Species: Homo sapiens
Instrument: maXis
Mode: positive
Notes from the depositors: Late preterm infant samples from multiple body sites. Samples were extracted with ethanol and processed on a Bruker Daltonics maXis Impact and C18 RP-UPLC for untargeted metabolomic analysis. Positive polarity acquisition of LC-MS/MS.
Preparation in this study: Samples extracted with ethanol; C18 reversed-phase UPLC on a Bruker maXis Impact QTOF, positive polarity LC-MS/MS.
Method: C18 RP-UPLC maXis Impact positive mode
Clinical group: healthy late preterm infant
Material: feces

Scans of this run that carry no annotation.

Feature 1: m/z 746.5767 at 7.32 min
85.1040 10 / 89.0618 50 / 113.1352 7 / 117.0928 12 / 127.1507 8 / 133.0883 100 / 177.1149 55 / 183.2140 15 / 221.1417 13 / 271.2679 8 / 315.2946 9 / 729.5500 22 / 730.5523 14 / 746.5775 53

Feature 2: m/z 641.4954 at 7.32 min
71.0882 5 / 85.1041 13 / 87.0454 4 / 89.0618 54 / 117.0943 7 / 127.1505 7 / 131.0741 4 / 133.0881 100 / 134.0920 6 / 177.1148 45 / 183.2158 6 / 221.1415 5 / 459.2882 6 / 639.4144 7

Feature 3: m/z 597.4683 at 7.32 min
85.1030 16 / 87.0458 6 / 89.0619 70 / 117.0944 6 / 127.1504 8 / 133.0881 100 / 134.0915 10 / 177.1157 43 / 221.1421 7 / 227.2422 7 / 315.2946 6 / 415.2596 7 / 428.2804 6 / 595.3932 13

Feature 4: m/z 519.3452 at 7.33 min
89.0615 8 / 133.0882 9 / 144.0801 2 / 177.1156 4 / 221.1394 2 / 251.0825 2 / 289.1635 2 / 333.1933 2 / 362.2419 2 / 377.2267 2 / 516.3349 18 / 516.8364 17 / 517.3802 34 / 519.3429 100

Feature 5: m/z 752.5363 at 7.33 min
751.5328 100 / 752.5364 37

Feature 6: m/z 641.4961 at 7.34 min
71.0886 13 / 85.1030 14 / 87.0464 7 / 89.0619 68 / 113.1348 10 / 117.0930 11 / 127.1502 8 / 133.0882 100 / 134.0913 7 / 175.0993 6 / 177.1149 51 / 183.2132 14 / 221.1422 10 / 639.4214 8

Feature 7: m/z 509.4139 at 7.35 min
71.0891 9 / 85.1041 20 / 89.0621 78 / 104.1105 34 / 113.1348 7 / 125.0018 8 / 133.0885 100 / 177.1147 38 / 184.0768 38 / 289.1644 9 / 327.2094 7 / 333.1952 16 / 340.2258 7 / 507.3421 11

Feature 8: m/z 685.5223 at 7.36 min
71.0877 6 / 85.1042 11 / 87.0467 6 / 89.0613 49 / 113.1340 8 / 117.0945 8 / 127.1504 8 / 133.0883 100 / 134.0920 7 / 177.1152 42 / 178.1177 6 / 183.2140 14 / 221.1421 11 / 682.4549 6

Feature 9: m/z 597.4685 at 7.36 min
71.0878 5 / 85.1032 11 / 89.0619 70 / 113.1345 8 / 117.0924 6 / 127.1504 6 / 133.0881 100 / 134.0925 7 / 177.1150 44 / 183.2137 6 / 221.1412 6 / 362.2392 6 / 415.2611 7 / 595.3915 5

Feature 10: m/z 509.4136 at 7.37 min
71.0885 18 / 85.1033 24 / 89.0620 100 / 104.1091 16 / 111.1188 7 / 117.0913 7 / 125.0021 11 / 133.0881 92 / 177.1139 37 / 184.0757 31 / 221.1439 7 / 283.1783 9 / 327.2075 10 / 507.3406 9

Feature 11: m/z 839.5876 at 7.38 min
89.0611 1 / 133.0882 2 / 177.1145 1 / 835.6377 1 / 836.6393 1 / 839.5871 100

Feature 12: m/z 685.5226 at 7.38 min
71.0882 6 / 85.1037 13 / 87.0467 7 / 89.0622 63 / 117.0919 8 / 127.1500 6 / 133.0882 100 / 134.0910 10 / 177.1158 54 / 183.2140 16 / 221.1424 11 / 315.2944 7 / 384.2545 9 / 406.2660 6

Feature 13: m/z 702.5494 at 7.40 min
85.1039 10 / 89.0618 49 / 113.1343 8 / 127.1503 8 / 133.0882 100 / 177.1152 48 / 183.2143 17 / 221.1423 14 / 271.2664 9 / 315.2957 8 / 503.3146 8 / 685.5230 29 / 686.5280 9 / 702.5497 42

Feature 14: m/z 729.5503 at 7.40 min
71.0880 6 / 85.1037 10 / 87.0467 8 / 89.0622 57 / 113.1342 7 / 117.0930 8 / 127.1504 7 / 133.0882 100 / 134.0906 5 / 177.1149 57 / 183.2136 16 / 221.1429 12 / 227.2407 6 / 271.2653 6

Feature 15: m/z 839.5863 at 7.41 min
89.0621 1 / 133.0884 1 / 177.1150 1 / 835.6331 1 / 836.6404 1 / 839.5870 100

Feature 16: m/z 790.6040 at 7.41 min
85.1033 9 / 89.0616 38 / 117.0928 8 / 127.1498 8 / 133.0883 100 / 134.0917 8 / 177.1149 47 / 183.2141 21 / 221.1416 14 / 271.2686 12 / 315.2946 11 / 773.5782 23 / 774.5809 10 / 790.6044 58

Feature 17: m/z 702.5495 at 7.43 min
85.1035 9 / 89.0620 48 / 117.0924 8 / 127.1508 8 / 133.0879 100 / 177.1147 49 / 183.2137 17 / 221.1415 12 / 271.2672 10 / 315.2947 10 / 503.3149 9 / 685.5223 22 / 686.5281 9 / 702.5499 42

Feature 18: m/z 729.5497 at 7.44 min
85.1040 13 / 87.0462 6 / 89.0619 58 / 113.1348 6 / 117.0938 10 / 127.1503 7 / 133.0880 100 / 134.0924 6 / 177.1147 47 / 183.2141 18 / 221.1416 11 / 227.2388 7 / 271.2664 6 / 315.2961 6

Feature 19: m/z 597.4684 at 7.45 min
71.0881 6 / 85.1026 13 / 89.0619 76 / 99.1186 6 / 113.1347 7 / 117.0931 6 / 127.1505 7 / 133.0881 100 / 134.0930 7 / 177.1151 50 / 183.2131 11 / 221.1428 8 / 318.2095 6 / 384.2542 11

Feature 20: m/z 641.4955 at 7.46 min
85.1038 16 / 89.0617 67 / 113.1341 7 / 117.0935 7 / 127.1506 9 / 133.0884 100 / 177.1149 44 / 183.2139 16 / 221.1427 8 / 325.2043 44 / 326.2079 7 / 337.1106 30 / 338.1117 7 / 428.2776 8

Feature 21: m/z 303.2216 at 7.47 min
71.0147 33 / 89.0253 100 / 90.0274 4 / 99.0099 5 / 145.0874 16 / 249.0435 7 / 283.2894 6 / 293.0750 5

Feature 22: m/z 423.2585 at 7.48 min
134.9866 12 / 152.9975 45 / 162.9819 35 / 180.9927 100 / 181.9961 4 / 199.0036 15 / 237.0565 4

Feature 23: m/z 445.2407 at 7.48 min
179.0713 4 / 259.0385 4 / 315.1023 5 / 333.1130 3 / 389.1770 6 / 443.3426 100 / 445.2406 13

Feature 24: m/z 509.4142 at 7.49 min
71.0876 7 / 85.1040 24 / 89.0618 80 / 99.1178 7 / 133.0883 92 / 177.1153 37 / 183.2137 8 / 274.1829 7 / 296.1984 100 / 296.6986 36 / 297.2013 6 / 327.2070 12 / 341.3105 11 / 441.1638 6

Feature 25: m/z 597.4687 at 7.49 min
71.0880 8 / 85.1037 12 / 87.0463 5 / 89.0620 75 / 99.1184 5 / 113.1351 5 / 133.0881 100 / 134.0915 9 / 177.1149 39 / 183.2127 15 / 221.1430 8 / 271.2676 5 / 384.2517 32 / 384.7541 11

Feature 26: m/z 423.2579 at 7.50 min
89.0620 2 / 134.9866 13 / 152.9973 49 / 162.9818 36 / 180.9926 100 / 181.9965 4 / 199.0034 16 / 237.0561 4

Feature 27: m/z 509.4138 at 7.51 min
71.0886 11 / 85.1036 20 / 87.0467 6 / 89.0619 98 / 117.0927 8 / 133.0884 100 / 134.0920 5 / 177.1145 32 / 183.2128 9 / 274.1825 6 / 296.1984 41 / 296.7007 11 / 327.2082 10 / 341.3102 11

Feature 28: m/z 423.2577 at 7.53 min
89.0619 4 / 133.0876 3 / 134.9862 12 / 152.9972 51 / 162.9818 36 / 180.9924 100 / 181.9962 4 / 199.0032 16 / 237.0558 4

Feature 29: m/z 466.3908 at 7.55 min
71.0887 12 / 85.1036 21 / 89.0619 95 / 90.0648 4 / 126.0254 4 / 133.0881 100 / 134.0913 8 / 151.0980 5 / 177.1148 23 / 180.9914 5 / 183.2161 4 / 239.1526 11 / 252.1727 5 / 283.1800 8

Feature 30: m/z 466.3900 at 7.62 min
71.0882 6 / 85.1043 15 / 89.0617 100 / 133.0877 83 / 134.0913 6 / 151.0993 4 / 177.1147 26 / 183.2138 8 / 195.1262 5 / 201.1700 5 / 239.1463 4 / 274.1847 7 / 283.1799 18 / 463.2166 4

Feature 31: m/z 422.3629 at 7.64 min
71.0880 8 / 85.1036 19 / 89.0617 100 / 133.0880 82 / 134.0919 8 / 134.9869 10 / 152.9973 36 / 162.9812 19 / 177.1143 14 / 180.9920 69 / 195.1245 10 / 199.0018 13 / 239.1515 14 / 337.2079 9

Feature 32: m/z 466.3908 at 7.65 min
71.0869 6 / 85.1029 15 / 87.0463 6 / 89.0612 100 / 133.0884 73 / 149.1343 6 / 151.0963 6 / 177.1139 17 / 183.2125 6 / 195.1261 10 / 201.1687 6 / 239.1528 8 / 283.1776 14 / 464.3055 6

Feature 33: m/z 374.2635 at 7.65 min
89.0617 22 / 95.0860 7 / 120.0823 31 / 131.0029 20 / 133.0879 11 / 149.0145 28 / 149.0622 8 / 166.0888 9 / 167.0241 12 / 195.1261 9 / 319.1981 16 / 337.2086 100 / 338.2159 17 / 355.2217 18

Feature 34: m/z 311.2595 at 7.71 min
79.0580 4 / 95.0507 4 / 95.0871 4 / 105.0357 48 / 109.1046 3 / 119.0893 3 / 149.0614 100 / 151.1149 4 / 293.2494 4 / 303.1881 13 / 309.1757 4 / 311.2579 11

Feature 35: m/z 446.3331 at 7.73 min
136.0775 11 / 165.0566 7 / 182.0833 5 / 443.3405 100 / 444.3443 39

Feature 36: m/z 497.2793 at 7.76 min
86.0991 5 / 89.0613 17 / 133.0891 14 / 177.1154 13 / 184.0758 25 / 283.1754 10 / 303.1913 5 / 367.1436 6 / 395.2011 7 / 441.2195 21 / 494.5770 6 / 495.3560 15 / 495.5747 6 / 497.2791 100

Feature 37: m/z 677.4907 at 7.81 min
337.1087 20 / 338.1118 3 / 350.2633 2 / 365.1401 40 / 366.1438 8 / 367.1459 1 / 677.4910 100

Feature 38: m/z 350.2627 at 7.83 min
95.0845 6 / 112.0302 83 / 121.0343 15 / 131.0030 38 / 149.0139 51 / 167.0242 24 / 223.0518 57 / 231.1475 12 / 295.1967 14 / 313.2088 49 / 313.2793 5 / 314.2138 8 / 331.2204 100 / 332.2214 16

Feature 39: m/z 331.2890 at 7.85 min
81.0715 18 / 83.0897 13 / 85.1026 21 / 95.0879 37 / 97.1040 9 / 105.0362 25 / 109.1026 32 / 123.1188 17 / 149.0615 100 / 150.0652 15 / 239.2390 15 / 257.2491 9 / 313.2757 19 / 314.2766 7

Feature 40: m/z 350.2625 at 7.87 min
71.0872 10 / 93.0251 6 / 95.0868 10 / 99.0200 8 / 112.0302 73 / 121.0339 17 / 131.0034 46 / 149.0137 86 / 167.0251 37 / 223.0499 67 / 231.1428 6 / 313.2088 55 / 331.2195 100 / 332.2242 18

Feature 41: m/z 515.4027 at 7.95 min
112.0294 29 / 131.0033 10 / 149.0138 16 / 223.0512 36 / 231.1461 59 / 240.1525 11 / 313.2107 17 / 331.2189 48 / 332.2249 11 / 350.2615 100 / 350.7656 53 / 351.2661 10 / 387.2469 33 / 405.2558 15

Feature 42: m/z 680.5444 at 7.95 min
231.1456 6 / 350.2624 36 / 350.7639 16 / 351.2662 4 / 353.2704 100 / 354.2736 15 / 387.2457 2

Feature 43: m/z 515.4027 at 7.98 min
112.0290 24 / 149.0143 15 / 167.0245 14 / 223.0516 35 / 231.1451 59 / 313.2093 22 / 331.2194 62 / 332.2225 11 / 350.2620 100 / 350.7641 55 / 351.2640 12 / 387.2465 36 / 388.2487 11 / 405.2585 16

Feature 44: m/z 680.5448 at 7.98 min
231.1457 7 / 337.1081 6 / 350.2625 43 / 350.7640 18 / 351.2650 4 / 353.2702 100 / 354.2732 14 / 359.2678 2 / 365.1407 13 / 366.1435 3 / 387.2464 3 / 677.4911 4 / 678.4929 3

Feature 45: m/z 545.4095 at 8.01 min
121.0683 1 / 133.0889 1 / 149.0636 1 / 179.1079 1 / 223.0455 1 / 233.0822 1 / 289.2531 1 / 337.1085 5 / 338.1126 2 / 355.1974 1 / 364.2787 1 / 543.3300 1 / 543.3781 1 / 545.4084 100

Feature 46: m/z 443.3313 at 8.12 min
130.0661 7 / 132.0816 5 / 142.0668 3 / 144.0838 7 / 146.0618 25 / 159.0936 38 / 188.0721 100 / 189.0750 16 / 205.0988 16 / 321.2123 3 / 339.2250 24 / 357.2363 9 / 427.3217 3 / 441.3245 7

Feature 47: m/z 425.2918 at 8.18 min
152.9973 5 / 162.9793 4 / 180.9914 10 / 425.2926 100

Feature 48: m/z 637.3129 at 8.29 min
147.1181 8 / 239.0492 4 / 295.1117 2 / 337.0270 29 / 338.0310 3 / 393.0901 36 / 394.0935 7 / 469.1246 6 / 525.1860 33 / 526.1881 9 / 581.2488 100 / 582.2530 33 / 583.2551 6 / 637.3127 39

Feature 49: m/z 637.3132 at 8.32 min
147.1181 9 / 239.0507 5 / 295.1123 3 / 337.0267 30 / 338.0302 5 / 393.0902 40 / 394.0921 6 / 469.1220 7 / 525.1850 34 / 526.1893 8 / 581.2495 100 / 582.2521 33 / 583.2557 6 / 637.3123 38

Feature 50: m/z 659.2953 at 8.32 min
89.0616 3 / 125.0019 4 / 169.0298 4 / 337.1108 4 / 339.2885 10 / 340.2944 8 / 345.2169 4 / 363.2206 3 / 583.2449 3 / 622.0378 3 / 639.3149 3 / 643.4540 4 / 657.4649 12 / 659.2944 100

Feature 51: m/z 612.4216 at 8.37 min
117.0922 4 / 180.9892 2 / 209.0588 2 / 269.1370 2 / 315.0957 3 / 337.1073 2 / 417.2482 3 / 445.3156 2 / 505.3382 3 / 608.8761 12 / 609.3730 12 / 609.8886 5 / 610.3502 5 / 612.4207 100

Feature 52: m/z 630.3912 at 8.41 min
125.0014 8 / 169.0268 6 / 367.1137 10 / 411.1451 7 / 445.3154 5 / 455.1726 6 / 489.3361 7 / 533.3695 7 / 559.3876 5 / 577.4015 7 / 603.4139 5 / 621.4257 4 / 628.4144 11 / 630.3910 100

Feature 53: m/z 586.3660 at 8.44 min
125.0019 7 / 323.0873 11 / 367.1146 11 / 401.2926 9 / 411.1400 9 / 445.3179 13 / 455.1686 9 / 489.3460 15 / 533.3663 6 / 558.0183 8 / 559.3941 8 / 583.3932 6 / 584.3880 13 / 586.3641 100

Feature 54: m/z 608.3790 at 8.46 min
133.0863 6 / 169.0283 7 / 367.1156 10 / 401.2904 5 / 411.1434 8 / 445.3211 8 / 489.3421 11 / 515.3646 5 / 533.3702 10 / 543.2230 5 / 577.3926 8 / 605.4199 5 / 606.3995 6 / 608.3775 100

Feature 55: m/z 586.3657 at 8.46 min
125.0008 7 / 367.1162 12 / 401.2896 7 / 411.1399 10 / 445.3169 11 / 455.1691 6 / 489.3441 13 / 499.1972 8 / 533.3692 13 / 558.0216 8 / 559.3865 8 / 577.3962 10 / 584.3873 9 / 586.3644 100

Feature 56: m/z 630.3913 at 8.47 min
125.0022 5 / 169.0268 5 / 367.1196 5 / 411.1446 8 / 455.1736 5 / 471.3278 4 / 489.3416 9 / 515.3614 5 / 533.3702 9 / 543.2258 5 / 577.3980 6 / 621.4219 7 / 627.4250 8 / 630.3898 100

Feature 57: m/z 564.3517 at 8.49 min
125.0015 7 / 165.0897 14 / 207.1367 29 / 208.1423 9 / 251.1284 10 / 323.0865 10 / 367.1146 13 / 411.1407 9 / 445.3163 13 / 455.1685 8 / 489.3420 9 / 533.3685 12 / 562.3726 17 / 564.3514 100

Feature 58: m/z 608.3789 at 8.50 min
169.0279 8 / 309.2809 31 / 310.2871 6 / 411.1419 5 / 427.3063 7 / 445.3145 7 / 455.1670 7 / 489.3478 10 / 533.3757 8 / 559.3866 7 / 577.3932 7 / 578.3917 5 / 606.4023 5 / 608.3781 100

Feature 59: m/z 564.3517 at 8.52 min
135.1181 14 / 165.0920 29 / 207.1002 27 / 207.1372 76 / 208.1387 12 / 247.2444 20 / 249.1459 12 / 251.1281 25 / 265.2552 59 / 309.2817 35 / 323.0878 12 / 489.3421 15 / 515.3629 12 / 564.3519 100

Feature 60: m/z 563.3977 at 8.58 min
165.0885 19 / 207.0994 20 / 207.1357 100 / 208.1419 13 / 249.1474 11 / 251.1260 23 / 267.1584 10 / 309.2784 14 / 323.0890 7 / 367.1096 10 / 455.1661 7 / 489.3441 8 / 533.3648 8 / 561.3826 13

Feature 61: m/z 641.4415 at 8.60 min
117.0918 2 / 175.1355 2 / 233.1749 2 / 313.1961 1 / 325.2001 4 / 337.1100 4 / 389.2564 3 / 447.2951 2 / 505.3426 1 / 621.4226 2 / 637.9029 1 / 638.4221 2 / 639.3649 2 / 641.4415 100

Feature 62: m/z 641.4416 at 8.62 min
117.0916 3 / 157.1106 1 / 175.1362 2 / 325.2005 4 / 331.2136 3 / 337.1032 5 / 389.2523 1 / 447.2930 3 / 505.3416 2 / 563.3819 2 / 621.4258 2 / 638.3915 2 / 639.4324 2 / 641.4429 100

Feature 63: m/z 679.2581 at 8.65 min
337.1080 44 / 338.1119 7 / 365.1393 100 / 366.1430 24 / 367.1447 3 / 677.4495 3

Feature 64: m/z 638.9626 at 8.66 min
117.0916 68 / 157.1216 27 / 186.1252 37 / 325.2024 87 / 337.1091 78 / 389.2516 31 / 447.2942 24 / 505.3388 55 / 563.3817 19 / 621.4256 36 / 622.4345 16 / 635.4380 28 / 636.4377 22 / 637.3994 100

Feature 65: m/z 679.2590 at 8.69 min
337.1071 51 / 338.1120 10 / 365.1384 100 / 366.1426 22 / 367.1443 4 / 677.4559 4

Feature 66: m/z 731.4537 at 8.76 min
133.0865 2 / 177.1147 1 / 184.0748 25 / 337.1106 2 / 365.1313 2 / 591.5488 3 / 592.5500 1 / 728.4925 3 / 729.4433 2 / 731.4520 100

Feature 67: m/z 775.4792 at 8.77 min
184.0746 4 / 337.1006 2 / 772.5356 1 / 773.5195 4 / 775.4781 100

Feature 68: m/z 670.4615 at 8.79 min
117.0926 3 / 175.1347 4 / 233.1749 2 / 313.1957 2 / 365.1404 2 / 371.2424 2 / 389.2561 2 / 447.2959 2 / 505.3358 2 / 563.3843 2 / 667.4508 2 / 667.5170 4 / 668.5226 2 / 670.4642 100

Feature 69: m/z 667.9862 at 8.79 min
117.0914 27 / 175.1351 30 / 233.1739 8 / 279.0598 11 / 313.2331 12 / 357.2643 18 / 365.1400 11 / 389.2489 12 / 447.2963 14 / 505.3380 11 / 563.3768 11 / 621.4232 11 / 665.4447 100 / 666.4437 48

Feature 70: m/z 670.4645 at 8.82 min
117.0929 3 / 157.1037 2 / 313.2014 1 / 325.1997 1 / 331.2126 1 / 389.2540 2 / 407.2106 2 / 447.2999 2 / 505.3358 2 / 563.3804 2 / 667.4546 2 / 667.5160 2 / 668.5212 2 / 670.4632 100

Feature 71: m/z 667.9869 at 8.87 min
117.0928 19 / 157.1019 21 / 157.1249 12 / 175.1351 24 / 233.1740 12 / 313.1990 18 / 325.2018 23 / 357.2676 23 / 389.2541 26 / 447.2955 14 / 505.3419 17 / 621.4229 14 / 665.4453 100 / 666.4469 42

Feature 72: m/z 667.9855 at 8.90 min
115.0764 11 / 117.0904 9 / 282.2843 9 / 313.2314 10 / 325.1972 10 / 337.1068 13 / 357.2607 14 / 365.1430 11 / 389.2615 11 / 393.2064 11 / 447.2971 10 / 665.4420 100 / 665.5016 25 / 666.4460 47

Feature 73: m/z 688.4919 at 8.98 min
108.0873 20 / 115.0758 20 / 117.0911 59 / 157.1223 24 / 175.1334 60 / 233.1757 27 / 389.2513 51 / 447.2992 31 / 505.3418 32 / 563.3851 30 / 621.4249 34 / 685.4835 36 / 686.4635 100 / 686.9615 50

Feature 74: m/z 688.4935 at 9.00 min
108.0873 24 / 117.0915 100 / 175.1353 59 / 186.1271 27 / 233.1767 37 / 331.2127 27 / 389.2545 57 / 447.2957 55 / 505.3389 58 / 563.3823 29 / 621.4274 39 / 685.4825 29 / 686.4599 64 / 686.9620 53

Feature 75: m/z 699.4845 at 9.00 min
117.0910 6 / 175.1351 5 / 186.1232 2 / 233.1728 2 / 313.2019 2 / 331.2136 2 / 389.2542 3 / 447.2969 4 / 505.3397 5 / 506.3456 2 / 563.3823 2 / 621.4206 2 / 679.4647 2 / 699.4847 100

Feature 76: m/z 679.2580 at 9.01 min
87.0458 7 / 99.0817 5 / 108.0864 8 / 115.0757 5 / 117.0913 11 / 137.1083 5 / 157.1234 6 / 175.1345 10 / 233.1740 4 / 337.1065 69 / 338.1107 14 / 365.1380 100 / 366.1427 22 / 367.3206 20

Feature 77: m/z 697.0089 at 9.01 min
117.0930 100 / 157.1035 47 / 175.1328 86 / 186.1251 39 / 233.1762 47 / 313.2023 32 / 389.2531 64 / 447.2946 56 / 505.3394 49 / 563.3913 48 / 621.4158 44 / 679.4589 28 / 693.4689 50 / 694.4605 30

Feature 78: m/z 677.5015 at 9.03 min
87.0437 6 / 99.0823 9 / 108.0869 10 / 115.0763 4 / 117.0921 16 / 137.1074 5 / 157.1223 7 / 175.1346 8 / 233.1742 6 / 337.1054 59 / 338.1089 9 / 365.1390 100 / 366.1409 17 / 367.3188 5

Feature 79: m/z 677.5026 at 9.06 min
87.0458 3 / 99.0809 4 / 108.0870 8 / 115.0760 5 / 117.0926 7 / 137.1074 2 / 157.1231 5 / 175.1344 6 / 337.1070 50 / 338.1103 8 / 365.1383 100 / 366.1416 22 / 367.1450 2 / 675.4740 3

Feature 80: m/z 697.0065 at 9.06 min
117.0908 100 / 157.1046 42 / 175.1342 87 / 186.1273 38 / 233.1770 41 / 331.2095 39 / 389.2536 68 / 447.2955 70 / 505.3381 76 / 563.3823 39 / 564.3843 29 / 621.4234 52 / 679.4652 44 / 694.4592 33

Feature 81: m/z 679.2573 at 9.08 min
87.0445 2 / 99.0815 2 / 108.0867 3 / 115.0760 3 / 117.0911 5 / 337.1063 50 / 338.1100 10 / 365.1380 100 / 366.1429 28 / 367.1418 3 / 677.4045 2 / 677.4563 4

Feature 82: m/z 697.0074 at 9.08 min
117.0919 86 / 157.1059 53 / 175.1348 50 / 233.1729 49 / 313.2005 37 / 389.2520 50 / 445.2850 27 / 447.2962 100 / 505.3384 65 / 563.3725 36 / 621.4247 36 / 622.4282 28 / 679.4694 46 / 695.4856 27

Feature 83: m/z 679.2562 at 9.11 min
337.1071 48 / 338.1090 12 / 365.1382 100 / 366.1412 24 / 367.1460 2 / 677.3949 4 / 677.4507 4

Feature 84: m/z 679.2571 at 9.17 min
337.1068 43 / 338.1104 9 / 365.1382 100 / 366.1421 19 / 367.1439 2 / 677.4529 2

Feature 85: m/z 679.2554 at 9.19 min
337.1062 48 / 338.1112 10 / 339.1096 2 / 365.1381 100 / 366.1415 24 / 367.1460 3

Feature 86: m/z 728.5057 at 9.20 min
117.0929 5 / 175.1332 3 / 389.2532 4 / 447.2974 4 / 505.3376 4 / 563.3755 2 / 621.4243 3 / 679.4646 3 / 724.9736 4 / 725.4984 8 / 725.8403 9 / 726.1760 4 / 726.4965 3 / 728.5062 100

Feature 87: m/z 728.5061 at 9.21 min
117.0915 4 / 157.1058 2 / 175.1349 3 / 313.2011 2 / 389.2505 3 / 447.2981 4 / 505.3381 4 / 563.3809 4 / 621.4232 3 / 679.4574 2 / 725.4893 5 / 725.8383 5 / 726.1746 4 / 728.5051 100

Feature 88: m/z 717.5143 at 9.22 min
117.0913 100 / 157.1074 31 / 157.1210 26 / 175.1333 67 / 186.1250 25 / 233.1761 47 / 313.2006 24 / 331.2131 28 / 389.2542 49 / 447.2954 65 / 505.3383 51 / 563.3772 35 / 621.4213 35 / 679.4666 36

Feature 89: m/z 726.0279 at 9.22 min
117.0926 97 / 157.1053 42 / 175.1331 64 / 233.1751 60 / 389.2531 76 / 447.2968 91 / 505.3401 43 / 563.3816 56 / 621.4213 56 / 679.4694 45 / 723.3978 75 / 723.4918 41 / 724.4048 48 / 724.4774 100

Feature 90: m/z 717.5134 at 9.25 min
117.0921 90 / 157.1047 26 / 157.1229 29 / 175.1339 75 / 186.1249 41 / 233.1748 47 / 313.2014 31 / 331.2127 32 / 389.2527 64 / 447.2944 100 / 505.3388 75 / 563.3801 61 / 621.4247 42 / 679.4653 47

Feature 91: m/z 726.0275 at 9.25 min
117.0921 100 / 175.1342 69 / 233.1746 44 / 313.1991 38 / 337.1046 63 / 389.2543 89 / 447.2963 66 / 505.3390 66 / 563.3820 64 / 621.4234 57 / 679.4712 48 / 723.4009 71 / 723.4799 38 / 724.4758 70
